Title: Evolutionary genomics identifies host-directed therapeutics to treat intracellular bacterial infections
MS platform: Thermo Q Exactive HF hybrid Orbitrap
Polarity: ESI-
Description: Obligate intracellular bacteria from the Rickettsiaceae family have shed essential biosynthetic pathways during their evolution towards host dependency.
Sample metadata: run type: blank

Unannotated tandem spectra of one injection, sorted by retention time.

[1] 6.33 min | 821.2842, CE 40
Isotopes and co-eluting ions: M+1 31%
+++, over 50%: 61.9870
++, 15 to 50%: 301.7967 531.6745
+, up to 15%: 461.0653

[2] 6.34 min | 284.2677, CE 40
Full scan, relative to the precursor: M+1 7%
+++, over 50%: 284.2674
+, up to 15%: 170.0568

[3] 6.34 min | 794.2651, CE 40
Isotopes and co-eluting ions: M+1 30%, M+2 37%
+++, over 50%: 55.9108 168.0265 301.7703 301.8051 347.8944 413.4266

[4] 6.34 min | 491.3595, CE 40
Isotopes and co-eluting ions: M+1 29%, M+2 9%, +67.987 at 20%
+++, over 50%: 301.8004
++, 15 to 50%: 68.0885 215.9098 216.7715 223.0833 239.7910 257.1538 278.9188 285.2764 301.7644 480.0708

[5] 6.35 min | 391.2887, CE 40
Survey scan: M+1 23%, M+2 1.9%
+++, over 50%: 59.0125

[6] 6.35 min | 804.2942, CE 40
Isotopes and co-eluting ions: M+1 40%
+++, over 50%: 90.0105 191.8748 301.7869 317.9667 554.0831

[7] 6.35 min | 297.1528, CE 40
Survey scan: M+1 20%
+++, over 50%: 297.1529
++, 15 to 50%: 183.0113
+, up to 15%: 82.9064

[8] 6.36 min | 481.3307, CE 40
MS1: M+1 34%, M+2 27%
+++, over 50%: 301.7737 301.8134 340.3045
++, 15 to 50%: 235.1638 305.3166 460.3015

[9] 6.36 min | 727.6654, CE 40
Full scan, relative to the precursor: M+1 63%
+++, over 50%: 395.3883
++, 15 to 50%: 301.7747
+, up to 15%: 86.0206 117.0210 175.0553 265.7686 435.3012 564.5979 598.7802 622.8375

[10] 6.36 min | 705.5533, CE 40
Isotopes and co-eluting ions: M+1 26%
+++, over 50%: 59.0126 627.5214 645.5302
++, 15 to 50%: 59.0028 61.9871 94.0078 98.9495 149.0790 229.8535 301.8009 391.2312

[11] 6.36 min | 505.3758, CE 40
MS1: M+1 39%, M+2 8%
+++, over 50%: 59.0125
+, up to 15%: 166.0006 193.2256 210.2252 301.8047 429.3677 445.3528

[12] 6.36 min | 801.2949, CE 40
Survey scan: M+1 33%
+++, over 50%: 61.9873 301.7954
++, 15 to 50%: 83.0240 202.2077 490.2447
